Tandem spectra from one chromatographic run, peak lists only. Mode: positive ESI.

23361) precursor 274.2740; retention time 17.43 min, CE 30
274.2736/100.0
193.1219/17.9
239.1275/15.0
54.0028/12.6
246.2552/11.9
211.1348/10.9

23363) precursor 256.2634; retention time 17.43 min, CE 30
256.2633/100.0
194.0090/15.9
199.1762/15.4
224.2042/13.2
223.1040/12.8

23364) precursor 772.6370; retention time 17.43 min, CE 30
184.0733/100.0
226.0721/20.7
141.0689/19.5
191.9550/18.0
82.0753/17.8
106.1183/17.7
321.0304/15.2

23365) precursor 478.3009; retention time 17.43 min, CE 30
88.1119/100.0
59.0605/7.7
99.0443/3.8
109.0654/3.1

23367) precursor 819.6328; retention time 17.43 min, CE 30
184.0731/100.0
195.5648/9.1
769.0234/8.9
246.5542/8.3

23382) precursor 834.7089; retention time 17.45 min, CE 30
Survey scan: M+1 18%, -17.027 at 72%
184.0732/100.0
185.0766/26.3
186.0776/13.7
125.0001/3.0
104.1073/2.3
606.5879/1.5
207.9959/1.4

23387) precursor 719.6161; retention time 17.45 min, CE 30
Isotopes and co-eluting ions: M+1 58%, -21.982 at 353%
719.6153/100.0
79.9577/5.9
659.5979/3.3
87.8817/0.9
425.7964/0.9
77.0658/0.9

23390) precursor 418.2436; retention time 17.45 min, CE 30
88.1120/100.0
102.1277/37.6
93.0160/36.6
127.8782/35.9
91.1273/35.0
122.0268/31.5
257.2327/30.3

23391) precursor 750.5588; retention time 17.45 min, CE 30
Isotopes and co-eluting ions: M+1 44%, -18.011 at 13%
88.1119/100.0
297.0844/3.8
699.4969/2.6

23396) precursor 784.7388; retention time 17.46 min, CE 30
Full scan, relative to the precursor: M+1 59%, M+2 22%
88.1119/100.0
184.0733/10.5
85.6888/3.7
95.7204/3.6

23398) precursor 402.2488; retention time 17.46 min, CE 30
88.1122/100.0
102.1275/38.7
59.0602/37.1
378.8008/22.0

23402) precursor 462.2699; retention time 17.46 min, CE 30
88.1121/100.0
102.1279/63.4
59.0604/54.7
169.0080/37.4
111.1168/33.7
83.0852/33.2
97.1013/31.3

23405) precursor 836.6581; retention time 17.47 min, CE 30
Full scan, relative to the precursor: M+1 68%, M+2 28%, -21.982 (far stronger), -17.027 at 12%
836.6571/100.0
184.0723/8.9
92.9626/5.1
474.6624/1.8
174.0972/1.4

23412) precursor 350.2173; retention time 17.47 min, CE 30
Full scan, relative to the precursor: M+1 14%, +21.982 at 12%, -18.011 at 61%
183.1065/100.0
143.5559/81.4
141.9119/77.3

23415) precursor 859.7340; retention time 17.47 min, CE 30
184.0727/100.0
250.2538/63.2
464.9400/46.8
491.3861/46.4
130.8824/44.9
133.0513/43.2

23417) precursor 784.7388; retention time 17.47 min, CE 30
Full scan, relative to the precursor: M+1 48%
88.1118/100.0
184.0730/25.5
89.1153/9.1
498.7281/5.6
221.8008/5.5
109.8756/4.7

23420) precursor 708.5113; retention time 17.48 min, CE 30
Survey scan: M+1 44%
495.2639/100.0
607.3933/95.1
551.3256/84.8
663.4529/34.7
682.9019/11.8
644.4619/11.7
139.9021/11.6
567.4616/10.6
439.2026/10.3

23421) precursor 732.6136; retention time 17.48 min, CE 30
591.5673/100.0
133.0873/31.6
89.0600/24.4
130.3449/24.2

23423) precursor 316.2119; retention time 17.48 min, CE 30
259.0394/100.0
316.2089/90.3
62.6390/82.4
168.0919/74.2

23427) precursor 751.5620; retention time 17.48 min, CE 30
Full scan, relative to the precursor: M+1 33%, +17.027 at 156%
88.1119/100.0
89.1153/12.2
610.4518/5.6
91.8791/5.4
245.9041/5.3
197.0019/5.1
143.0635/5.0

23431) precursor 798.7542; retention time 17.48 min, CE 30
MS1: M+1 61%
102.1275/100.0
250.2525/66.8
184.0737/27.3
251.2560/17.4
95.8828/8.5

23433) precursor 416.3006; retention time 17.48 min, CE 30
88.1120/100.0
119.0859/32.5
102.1281/31.2
59.0604/27.3
267.2965/27.0

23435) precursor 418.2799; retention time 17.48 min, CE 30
88.1121/100.0
59.0603/31.4
174.9673/30.2
372.2436/29.8
52.0351/29.6
357.7471/27.9

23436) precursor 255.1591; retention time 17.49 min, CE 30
94.5617/100.0
83.8163/93.0
57.0696/91.7
87.8160/88.3
62.6719/85.0
89.7516/84.1
113.3571/80.9

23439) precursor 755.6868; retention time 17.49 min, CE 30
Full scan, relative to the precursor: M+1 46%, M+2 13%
360.6828/100.0
95.6431/98.4
627.7824/96.2
225.8464/95.8
129.4240/85.8

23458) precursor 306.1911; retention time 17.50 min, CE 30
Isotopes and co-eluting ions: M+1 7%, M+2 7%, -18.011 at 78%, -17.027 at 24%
113.0593/100.0
64.2267/96.4
283.8931/94.5
106.9036/88.9

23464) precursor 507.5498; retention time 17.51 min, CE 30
88.1119/100.0
97.1011/77.9
59.0601/67.3
71.0855/62.4
111.1169/61.8
254.0730/46.6
83.0852/45.9
63.0945/43.8
112.1484/39.3

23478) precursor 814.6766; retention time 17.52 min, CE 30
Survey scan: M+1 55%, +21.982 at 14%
250.2532/100.0
184.0731/92.3
616.6005/34.5
809.9148/15.6
93.0692/13.7
452.2458/13.6

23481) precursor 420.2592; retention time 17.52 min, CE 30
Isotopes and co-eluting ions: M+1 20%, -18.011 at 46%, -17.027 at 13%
88.1119/100.0
59.0603/88.8
253.0945/75.8
109.5230/66.1
66.1949/59.8
140.5865/59.4

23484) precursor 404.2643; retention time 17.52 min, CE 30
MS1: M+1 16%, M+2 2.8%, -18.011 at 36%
88.1120/100.0
59.0604/30.0
102.1272/26.6
95.0076/15.1

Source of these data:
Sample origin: Caenorhabditis elegans
Acquired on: Thermo Orbitrap ID-X Tribrid
Sample: method: positive mode lipidomics, C18; time: day 1 adult; material: whole worms (day 1 adults); genotype: wild type; medium: NGM plates with OP50, 51 mM NaCl; sample source: C.Elegans tissue
Title: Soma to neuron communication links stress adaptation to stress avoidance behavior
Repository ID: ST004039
